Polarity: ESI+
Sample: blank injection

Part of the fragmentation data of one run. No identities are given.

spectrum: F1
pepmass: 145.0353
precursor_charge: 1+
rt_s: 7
productMz: [84.9599,97.0078,99.0441,102.9704,120.9809,121.9663,122.0194]
abundance: [100,5,4,24,11,12,47]

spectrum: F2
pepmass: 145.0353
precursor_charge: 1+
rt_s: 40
productMz: [84.9598,99.0440,102.9703,120.9809,121.9662,122.0193]
abundance: [100,4,26,12,10,52]

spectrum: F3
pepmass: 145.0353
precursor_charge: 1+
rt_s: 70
productMz: [84.9598,99.0441,102.9703,120.9809,121.9662,122.0193]
abundance: [100,5,24,12,6,51]

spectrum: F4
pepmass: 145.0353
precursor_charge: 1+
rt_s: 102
productMz: [84.9598,99.0440,102.9703,120.9809,121.9662,122.0193]
abundance: [100,5,24,11,7,52]

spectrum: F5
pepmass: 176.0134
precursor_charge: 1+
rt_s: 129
productMz: [55.9350,97.0076,106.9921,125.0026,125.9613,128.9509,135.9453,146.9616,153.9558,158.0033]
abundance: [18,23,28,100,17,63,29,59,27,19]

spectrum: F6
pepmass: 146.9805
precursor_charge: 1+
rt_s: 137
productMz: [64.9277,84.9599,88.9528,97.0074,105.9539,122.0189,123.0228,123.9645,124.0150,142.0258]
abundance: [16,16,28,20,11,20,10,100,72,6]

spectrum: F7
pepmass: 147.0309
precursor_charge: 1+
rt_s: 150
productMz: [64.9277,84.9599,88.9527,97.0076,105.9542,120.0235,122.0191,123.9645,124.0150,142.0260]
abundance: [14,20,27,16,9,6,13,100,74,5]

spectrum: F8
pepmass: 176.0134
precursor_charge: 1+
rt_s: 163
productMz: [55.9349,88.9684,97.0077,106.9920,125.0027,128.9505,135.9455,146.9615,153.9562,158.0032]
abundance: [8,10,25,29,100,45,29,49,24,21]

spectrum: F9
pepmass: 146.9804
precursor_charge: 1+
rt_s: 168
productMz: [64.9277,84.9598,88.9528,97.0076,105.9537,122.0194,123.9644,124.0150,142.0255,146.9811]
abundance: [17,18,17,11,8,14,100,56,11,8]

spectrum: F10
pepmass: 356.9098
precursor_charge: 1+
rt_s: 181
productMz: [64.8857,90.9768,103.0105,117.9598,198.9473,220.9349,288.9216]
abundance: [4,100,6,6,7,41,11]

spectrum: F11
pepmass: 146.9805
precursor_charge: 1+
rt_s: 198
productMz: [64.9277,84.9600,88.9526,97.0080,105.9540,122.0194,123.0226,123.9645,124.0150]
abundance: [16,15,12,6,7,9,7,100,40]

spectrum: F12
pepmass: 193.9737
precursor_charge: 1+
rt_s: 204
productMz: [58.0656,107.0494,135.0441]
abundance: [32,4,100]

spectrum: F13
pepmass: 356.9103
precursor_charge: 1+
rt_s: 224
productMz: [80.9480,90.9767,119.9234,220.9351,288.9211,329.3093]
abundance: [4,100,6,67,20,5]

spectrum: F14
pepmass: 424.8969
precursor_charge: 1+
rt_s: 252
productMz: [57.0161,59.0495,76.8958,82.0521,90.9768,220.9350,288.9214]
abundance: [5,11,6,6,100,63,39]

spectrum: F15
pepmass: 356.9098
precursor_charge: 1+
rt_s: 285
productMz: [90.9767,220.9350,288.9227]
abundance: [100,45,13]

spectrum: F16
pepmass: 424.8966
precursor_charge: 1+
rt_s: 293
productMz: [88.0453,90.9767,111.0313,162.8036,199.1096,220.9351,288.9219]
abundance: [4,100,4,5,5,68,33]

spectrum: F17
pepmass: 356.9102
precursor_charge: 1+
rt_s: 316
productMz: [90.9767,220.9350,288.9212]
abundance: [100,50,18]

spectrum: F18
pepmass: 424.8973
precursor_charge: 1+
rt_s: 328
productMz: [90.9766,220.9352,288.9226]
abundance: [100,64,26]

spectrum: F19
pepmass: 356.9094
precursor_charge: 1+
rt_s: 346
productMz: [90.9767,220.9348,288.9218]
abundance: [100,57,19]

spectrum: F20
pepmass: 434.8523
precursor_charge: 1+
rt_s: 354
productMz: [53.0248,84.1004,90.9767,220.9345,288.9231,379.2091]
abundance: [5,6,100,58,11,9]

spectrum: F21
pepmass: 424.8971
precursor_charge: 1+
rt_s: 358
productMz: [90.9767,220.9349,288.9218]
abundance: [100,53,33]

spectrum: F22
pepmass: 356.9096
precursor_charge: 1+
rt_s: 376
productMz: [90.9766,220.9346,288.9214]
abundance: [100,51,15]

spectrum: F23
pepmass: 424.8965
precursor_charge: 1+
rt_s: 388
productMz: [90.9767,220.9350,288.9220]
abundance: [100,66,25]

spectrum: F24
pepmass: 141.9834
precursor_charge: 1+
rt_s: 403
productMz: [56.9653,70.0128,79.0181,88.0232,113.9638,118.9674]
abundance: [7,14,100,68,5,5]

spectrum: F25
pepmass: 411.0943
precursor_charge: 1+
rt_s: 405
productMz: [78.0857,90.9767,137.0069,140.0682,141.0251,213.9585,219.1442,327.3304,411.0944]
abundance: [6,30,7,9,6,7,6,8,100]

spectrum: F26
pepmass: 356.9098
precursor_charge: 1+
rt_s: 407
productMz: [90.9767,220.9347,288.9209]
abundance: [100,50,15]

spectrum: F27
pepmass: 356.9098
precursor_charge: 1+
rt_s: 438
productMz: [90.9767,158.9642,220.9350,288.9216]
abundance: [100,5,54,19]

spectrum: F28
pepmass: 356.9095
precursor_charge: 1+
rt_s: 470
productMz: [80.9480,90.9768,115.9641,220.9345,258.7497,288.9224,309.8990]
abundance: [7,100,9,46,5,16,6]

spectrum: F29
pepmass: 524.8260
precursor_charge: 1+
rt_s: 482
productMz: [64.9777,90.9768,108.9153,184.8890,252.8760,320.8615,453.1567]
abundance: [5,26,5,100,63,32,5]

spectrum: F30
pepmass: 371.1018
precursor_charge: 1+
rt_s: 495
productMz: [52.9151,73.0472,90.9768,91.0574,184.8891,285.0090,355.0724]
abundance: [5,16,43,100,82,56,10]

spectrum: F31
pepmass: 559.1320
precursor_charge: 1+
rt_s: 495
productMz: [82.8778,90.9771,190.9988,360.3344,523.6722,559.1323]
abundance: [6,13,7,9,8,100]

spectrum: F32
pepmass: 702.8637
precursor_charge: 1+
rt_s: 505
productMz: [90.9769,158.9640,184.0734,223.0365,226.9517,255.9598,467.7093,700.0447]
abundance: [51,53,43,6,100,5,6,6]

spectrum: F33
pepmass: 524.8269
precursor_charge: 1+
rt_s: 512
productMz: [184.8892,252.8768,320.8634]
abundance: [100,64,41]

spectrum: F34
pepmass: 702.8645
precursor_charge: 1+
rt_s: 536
productMz: [90.9768,139.0464,158.9643,184.0735,226.9520,362.9263,376.3293,430.1091,456.2628,497.1090]
abundance: [57,5,69,23,100,7,5,5,6,5]

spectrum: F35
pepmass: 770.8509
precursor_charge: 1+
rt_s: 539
productMz: [90.9769,118.0086,158.9644,190.7835,210.7713,226.9521,255.7487,473.3475,510.2901,510.9490]
abundance: [52,7,71,7,7,100,8,9,8,7]

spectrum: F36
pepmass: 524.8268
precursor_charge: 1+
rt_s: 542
productMz: [184.8891,252.8765,253.8784,291.1949,320.8634,418.4086,439.8247]
abundance: [100,75,4,4,43,4,4]

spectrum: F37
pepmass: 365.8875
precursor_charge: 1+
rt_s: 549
productMz: [62.9823,90.9768,129.9877,184.8895]
abundance: [21,24,100,37]
